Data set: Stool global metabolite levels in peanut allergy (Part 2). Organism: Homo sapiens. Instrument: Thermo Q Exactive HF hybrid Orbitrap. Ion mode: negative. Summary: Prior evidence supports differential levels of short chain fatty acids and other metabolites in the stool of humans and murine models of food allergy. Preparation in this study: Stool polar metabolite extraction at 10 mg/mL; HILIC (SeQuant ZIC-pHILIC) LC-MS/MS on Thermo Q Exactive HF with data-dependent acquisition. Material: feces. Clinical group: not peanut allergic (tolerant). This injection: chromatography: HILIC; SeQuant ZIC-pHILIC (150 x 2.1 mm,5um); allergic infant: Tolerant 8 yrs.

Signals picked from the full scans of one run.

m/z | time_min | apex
215.114 | 11.33 | 8.7e4
199.024 | 11.33 | 8.1e4
201.037 | 11.33 | 6.3e4
188.669 | 11.33 | 5.2e4
168.027 | 11.33 | 4.9e4
381.102 | 11.33 | 4.7e4
253.083 | 11.35 | 2.5e5
289.140 | 11.35 | 1.9e5
291.072 | 11.35 | 1.4e5
233.103 | 11.35 | 1.4e5
241.035 | 11.35 | 1.3e5
201.060 | 11.35 | 1.3e5
213.040 | 11.35 | 1.1e5
93.524 | 11.35 | 1.0e5
111.019 | 11.35 | 9.5e4
117.055 | 11.35 | 9.1e4
183.030 | 11.35 | 8.5e4
189.053 | 11.35 | 7.7e4
248.023 | 11.35 | 7.4e4
159.029 | 11.35 | 7.4e4
194.038 | 11.35 | 7.4e4
139.039 | 11.35 | 7.3e4
215.067 | 11.35 | 7.0e4
117.074 | 11.35 | 6.9e4
255.051 | 11.35 | 6.6e4
90.027 | 11.35 | 6.5e4
288.073 | 11.35 | 6.3e4
232.028 | 11.35 | 5.2e4
186.051 | 11.35 | 5.2e4
94.963 | 11.35 | 4.9e4
214.072 | 11.35 | 4.6e4
72.021 | 11.37 | 1.6e5
251.067 | 11.37 | 8.2e4
157.050 | 11.37 | 7.6e4
377.120 | 11.37 | 6.6e4
251.056 | 11.37 | 4.8e4
166.050 | 11.37 | 4.6e4
128.034 | 11.40 | 2.8e5
124.007 | 11.40 | 2.0e5
325.125 | 11.40 | 1.7e5
155.034 | 11.40 | 8.8e4
123.901 | 11.40 | 5.5e4
187.446 | 11.40 | 4.9e4
144.066 | 11.43 | 3.1e5
226.035 | 11.43 | 1.1e5
289.050 | 11.43 | 9.4e4
367.172 | 11.43 | 8.0e4
178.017 | 11.43 | 7.7e4
163.061 | 11.43 | 6.0e4
136.040 | 11.43 | 5.8e4
186.052 | 11.43 | 5.3e4
145.081 | 11.43 | 5.1e4
272.125 | 11.43 | 4.8e4
145.092 | 11.43 | 4.6e4
178.071 | 11.45 | 1.4e5
166.054 | 11.45 | 1.0e5
163.060 | 11.45 | 7.0e4
94.029 | 11.48 | 5.6e4
204.051 | 11.50 | 2.0e5
167.043 | 11.50 | 1.0e5
217.083 | 11.50 | 9.0e4
204.087 | 11.50 | 7.2e4
161.056 | 11.50 | 6.0e4
127.050 | 11.50 | 5.1e4
94.028 | 11.50 | 4.8e4
229.043 | 11.50 | 4.3e4
93.034 | 11.53 | 2.0e5
265.083 | 11.53 | 1.3e5
232.046 | 11.53 | 1.0e5
111.019 | 11.53 | 7.7e4
255.062 | 11.53 | 5.7e4
199.170 | 11.53 | 4.8e4
287.150 | 11.55 | 7.4e4
80.011 | 11.55 | 6.9e4
144.077 | 11.55 | 6.5e4
143.071 | 11.55 | 4.5e4
105.935 | 11.57 | 4.3e4
216.051 | 11.59 | 2.7e5
215.056 | 11.59 | 2.2e5
270.062 | 11.59 | 7.8e4
94.996 | 11.59 | 6.8e4
320.011 | 11.59 | 6.0e4
310.086 | 11.59 | 5.8e4
187.036 | 11.59 | 5.6e4
261.073 | 11.59 | 5.5e4
129.066 | 11.59 | 5.1e4
301.104 | 11.59 | 5.0e4
124.039 | 11.59 | 5.0e4
119.034 | 11.59 | 4.3e4
219.051 | 11.62 | 1.3e5
131.090 | 11.62 | 8.6e4
355.088 | 11.62 | 8.5e4
94.996 | 11.62 | 8.5e4
295.093 | 11.62 | 8.4e4
173.097 | 11.62 | 6.8e4
245.078 | 11.62 | 6.2e4
231.087 | 11.62 | 5.4e4
309.109 | 11.62 | 5.3e4
262.093 | 11.62 | 5.2e4
123.901 | 11.62 | 4.7e4
229.035 | 11.65 | 1.8e5
228.051 | 11.65 | 1.0e5
195.038 | 11.65 | 7.1e4
234.169 | 11.65 | 7.0e4
326.109 | 11.65 | 6.9e4
416.141 | 11.65 | 6.7e4
173.098 | 11.65 | 5.6e4
241.047 | 11.65 | 5.5e4
96.975 | 11.65 | 5.4e4
458.152 | 11.65 | 5.3e4
233.155 | 11.65 | 4.8e4
299.136 | 11.65 | 4.7e4
423.115 | 11.65 | 4.5e4
86.358 | 11.65 | 4.4e4
131.071 | 11.67 | 1.8e5
143.107 | 11.67 | 1.6e5
96.969 | 11.67 | 1.1e5
176.056 | 11.67 | 1.0e5
342.092 | 11.67 | 1.0e5
115.076 | 11.67 | 9.9e4
96.976 | 11.67 | 9.0e4
94.963 | 11.67 | 8.8e4
131.045 | 11.67 | 6.9e4
289.104 | 11.67 | 6.7e4
356.039 | 11.67 | 6.4e4
267.011 | 11.67 | 6.1e4
235.170 | 11.67 | 6.1e4
197.012 | 11.67 | 4.7e4
261.062 | 11.70 | 1.7e5
274.093 | 11.70 | 8.8e4
145.660 | 11.70 | 7.3e4
303.072 | 11.70 | 6.7e4
452.141 | 11.70 | 6.7e4
146.431 | 11.70 | 6.0e4
92.021 | 11.70 | 5.5e4
176.071 | 11.70 | 5.4e4
202.003 | 11.72 | 2.8e5
307.067 | 11.72 | 2.5e5
95.979 | 11.72 | 2.0e5
146.465 | 11.72 | 2.0e5
145.627 | 11.72 | 1.9e5
198.040 | 11.72 | 1.5e5
280.020 | 11.72 | 1.3e5
76.969 | 11.72 | 1.1e5
124.040 | 11.72 | 8.7e4
196.061 | 11.72 | 8.4e4
174.077 | 11.72 | 8.3e4
172.957 | 11.72 | 7.0e4
139.051 | 11.72 | 6.0e4
188.962 | 11.75 | 1.3e5
196.024 | 11.75 | 9.4e4
113.023 | 11.75 | 8.9e4
135.044 | 11.75 | 8.6e4
94.963 | 11.75 | 8.1e4
209.009 | 11.75 | 7.7e4
133.038 | 11.75 | 6.8e4
90.027 | 11.75 | 6.5e4
77.935 | 11.75 | 4.6e4
111.005 | 11.75 | 4.4e4
246.061 | 11.78 | 1.1e5
273.062 | 11.78 | 1.0e5
91.039 | 11.78 | 7.4e4
102.074 | 11.78 | 5.3e4
207.051 | 11.80 | 1.9e5
331.046 | 11.80 | 1.8e5
278.088 | 11.80 | 1.6e5
101.023 | 11.80 | 1.3e5
337.063 | 11.80 | 8.2e4
103.998 | 11.80 | 7.0e4
224.023 | 11.80 | 6.6e4
205.017 | 11.80 | 6.3e4
98.024 | 11.80 | 5.8e4
285.072 | 11.80 | 4.7e4
205.071 | 11.83 | 2.6e5
114.055 | 11.83 | 2.4e5
89.043 | 11.83 | 7.5e4
129.019 | 11.83 | 5.9e4
344.110 | 11.86 | 2.0e5
343.995 | 11.86 | 1.9e5
160.061 | 11.86 | 1.3e5
274.057 | 11.86 | 8.7e4
217.035 | 11.86 | 8.0e4
171.029 | 11.86 | 7.6e4
128.071 | 11.86 | 6.2e4
85.028 | 11.86 | 5.8e4
488.162 | 11.88 | 2.1e5
130.050 | 11.88 | 1.5e5
178.043 | 11.88 | 1.1e5
169.042 | 11.88 | 1.0e5
145.050 | 11.88 | 9.3e4
115.039 | 11.88 | 8.1e4
249.061 | 11.88 | 7.1e4
287.077 | 11.88 | 6.8e4
118.075 | 11.88 | 5.5e4
453.102 | 11.88 | 5.0e4
103.039 | 11.90 | 1.3e5
113.023 | 11.90 | 1.0e5
103.998 | 11.90 | 5.9e4
279.072 | 11.90 | 5.8e4
212.056 | 11.90 | 5.1e4
174.985 | 11.90 | 4.8e4
142.050 | 11.92 | 3.0e5
301.065 | 11.92 | 2.4e5
131.061 | 11.92 | 1.7e5
174.081 | 11.92 | 1.7e5
186.085 | 11.92 | 1.5e5
173.045 | 11.92 | 1.5e5
118.050 | 11.92 | 1.3e5
117.055 | 11.92 | 1.0e5
276.072 | 11.92 | 1.0e5
171.138 | 11.92 | 9.3e4
175.061 | 11.92 | 8.6e4
129.055 | 11.92 | 8.0e4
95.979 | 11.92 | 7.5e4
528.157 | 11.92 | 7.1e4
259.046 | 11.92 | 7.1e4
279.083 | 11.92 | 5.3e4
117.068 | 11.92 | 4.7e4
147.061 | 11.95 | 2.0e5
267.072 | 11.95 | 1.6e5
249.098 | 11.95 | 1.4e5
265.056 | 11.95 | 1.1e5
113.024 | 11.95 | 1.0e5
130.050 | 11.95 | 1.0e5
318.131 | 11.95 | 9.0e4
114.019 | 11.95 | 8.4e4
166.054 | 11.95 | 8.4e4
111.019 | 11.95 | 7.1e4
283.264 | 11.95 | 6.5e4
74.990 | 11.95 | 6.4e4
135.044 | 11.95 | 6.3e4
243.062 | 11.95 | 5.5e4
71.013 | 11.95 | 5.2e4
140.035 | 11.95 | 5.0e4
144.540 | 11.95 | 4.8e4
253.039 | 11.95 | 4.5e4
152.035 | 11.95 | 4.3e4
187.024 | 11.97 | 2.8e5
271.046 | 11.97 | 1.9e5
264.018 | 11.97 | 6.9e4
157.013 | 11.97 | 5.7e4
236.077 | 11.97 | 5.5e4
151.039 | 11.97 | 5.3e4
210.007 | 11.97 | 4.8e4
244.023 | 11.97 | 4.8e4
97.028 | 11.97 | 4.4e4
116.094 | 12.00 | 3.1e5
116.049 | 12.00 | 2.6e5
147.062 | 12.00 | 1.8e5
146.078 | 12.00 | 1.8e5
146.998 | 12.00 | 1.6e5
189.040 | 12.00 | 1.3e5
133.027 | 12.00 | 1.1e5
300.349 | 12.00 | 1.0e5
185.045 | 12.00 | 8.9e4
275.089 | 12.00 | 8.6e4
186.087 | 12.00 | 8.0e4
286.003 | 12.00 | 7.3e4
185.995 | 12.00 | 7.2e4
88.024 | 12.00 | 6.7e4
245.067 | 12.00 | 6.1e4
88.055 | 12.00 | 6.0e4
117.068 | 12.00 | 5.2e4
287.050 | 12.03 | 2.3e5
115.003 | 12.03 | 1.6e5
101.023 | 12.03 | 1.1e5
216.012 | 12.03 | 9.2e4
134.960 | 12.03 | 8.9e4
91.039 | 12.03 | 7.3e4
231.062 | 12.03 | 6.9e4
334.078 | 12.03 | 4.5e4
158.082 | 12.03 | 4.5e4
232.083 | 12.03 | 4.4e4
187.987 | 12.05 | 9.4e4
131.670 | 12.05 | 5.9e4
132.390 | 12.05 | 5.8e4
265.068 | 12.05 | 5.8e4
270.062 | 12.05 | 5.5e4
174.023 | 12.05 | 4.8e4
214.035 | 12.08 | 2.1e5
121.029 | 12.08 | 9.6e4
373.093 | 12.08 | 9.4e4
115.039 | 12.08 | 8.3e4
117.055 | 12.08 | 6.8e4
227.023 | 12.08 | 5.5e4
237.061 | 12.08 | 5.4e4
234.062 | 12.10 | 2.7e5
214.048 | 12.10 | 2.5e5
243.051 | 12.10 | 2.5e5
253.119 | 12.10 | 1.8e5
203.002 | 12.10 | 1.7e5
225.051 | 12.10 | 1.3e5
205.035 | 12.10 | 1.1e5
202.035 | 12.10 | 1.1e5
248.023 | 12.10 | 1.1e5
115.076 | 12.10 | 1.0e5
90.985 | 12.10 | 6.9e4
209.093 | 12.10 | 6.8e4
175.994 | 12.10 | 6.4e4
274.104 | 12.10 | 6.3e4
411.093 | 12.10 | 6.3e4
108.042 | 12.10 | 6.1e4
111.008 | 12.10 | 5.5e4
259.119 | 12.10 | 5.5e4
112.040 | 12.10 | 4.7e4
148.061 | 12.10 | 4.4e4
166.957 | 12.10 | 4.4e4
516.157 | 12.10 | 4.3e4
335.062 | 12.10 | 4.3e4
163.007 | 12.12 | 2.9e5
204.051 | 12.12 | 1.6e5
264.051 | 12.12 | 1.6e5
168.030 | 12.12 | 1.3e5
162.048 | 12.12 | 8.6e4
352.997 | 12.12 | 8.3e4
277.056 | 12.12 | 7.5e4
266.078 | 12.12 | 6.7e4
279.072 | 12.12 | 4.9e4
305.081 | 12.12 | 4.5e4
404.104 | 12.15 | 1.5e5
239.056 | 12.15 | 1.1e5
108.042 | 12.15 | 9.6e4
273.062 | 12.15 | 6.7e4
90.985 | 12.15 | 5.4e4
80.973 | 12.15 | 4.6e4
354.994 | 12.15 | 4.6e4
111.008 | 12.16 | 8.2e4
190.035 | 12.16 | 6.3e4
131.090 | 12.16 | 5.9e4
209.056 | 12.16 | 5.2e4
211.024 | 12.19 | 2.7e5
181.014 | 12.19 | 1.5e5
132.066 | 12.19 | 4.5e4
289.104 | 12.21 | 2.5e5
117.041 | 12.21 | 1.6e5
304.067 | 12.23 | 2.3e5
162.077 | 12.23 | 8.8e4
237.084 | 12.23 | 6.3e4
222.077 | 12.23 | 6.1e4
286.057 | 12.23 | 5.4e4
128.071 | 12.23 | 4.6e4
102.055 | 12.25 | 9.1e4
123.901 | 12.25 | 5.1e4
260.023 | 12.25 | 4.7e4
96.977 | 12.25 | 4.6e4
143.107 | 12.28 | 1.5e5
121.029 | 12.28 | 1.4e5
179.071 | 12.28 | 1.1e5
91.039 | 12.28 | 7.3e4
251.004 | 12.28 | 5.1e4
151.039 | 12.28 | 4.4e4
196.070 | 12.30 | 2.5e5
349.184 | 12.30 | 2.1e5
128.035 | 12.30 | 8.3e4
111.019 | 12.30 | 8.2e4
190.017 | 12.30 | 6.6e4
233.154 | 12.30 | 5.3e4
371.166 | 12.30 | 4.7e4
516.205 | 12.33 | 2.1e5
87.008 | 12.33 | 9.6e4
174.047 | 12.33 | 9.4e4
175.085 | 12.33 | 7.4e4
230.046 | 12.33 | 6.9e4
85.028 | 12.33 | 6.5e4
74.990 | 12.33 | 5.9e4
258.071 | 12.33 | 5.6e4
111.007 | 12.33 | 4.9e4
117.067 | 12.33 | 4.8e4
119.016 | 12.33 | 4.4e4
130.022 | 12.35 | 1.1e5
71.013 | 12.35 | 5.6e4
292.115 | 12.35 | 5.4e4
295.067 | 12.37 | 2.0e5
112.039 | 12.37 | 9.2e4
172.976 | 12.37 | 9.1e4
129.055 | 12.37 | 6.9e4
379.172 | 12.37 | 6.6e4
139.001 | 12.40 | 2.4e5
303.053 | 12.40 | 1.5e5
169.011 | 12.40 | 9.9e4
322.126 | 12.40 | 6.5e4
201.001 | 12.40 | 5.3e4
103.039 | 12.42 | 2.1e5
358.162 | 12.42 | 2.1e5
116.718 | 12.42 | 2.1e5
245.114 | 12.42 | 2.1e5
114.055 | 12.42 | 2.0e5
164.071 | 12.42 | 1.8e5
143.034 | 12.42 | 9.4e4
162.048 | 12.42 | 8.9e4
117.295 | 12.42 | 7.2e4
293.099 | 12.42 | 7.2e4
132.085 | 12.42 | 5.8e4
246.146 | 12.42 | 5.6e4
117.319 | 12.44 | 2.3e5
342.112 | 12.44 | 2.2e5
203.067 | 12.44 | 1.7e5
131.071 | 12.44 | 1.7e5
335.146 | 12.44 | 1.1e5
118.050 | 12.44 | 1.0e5
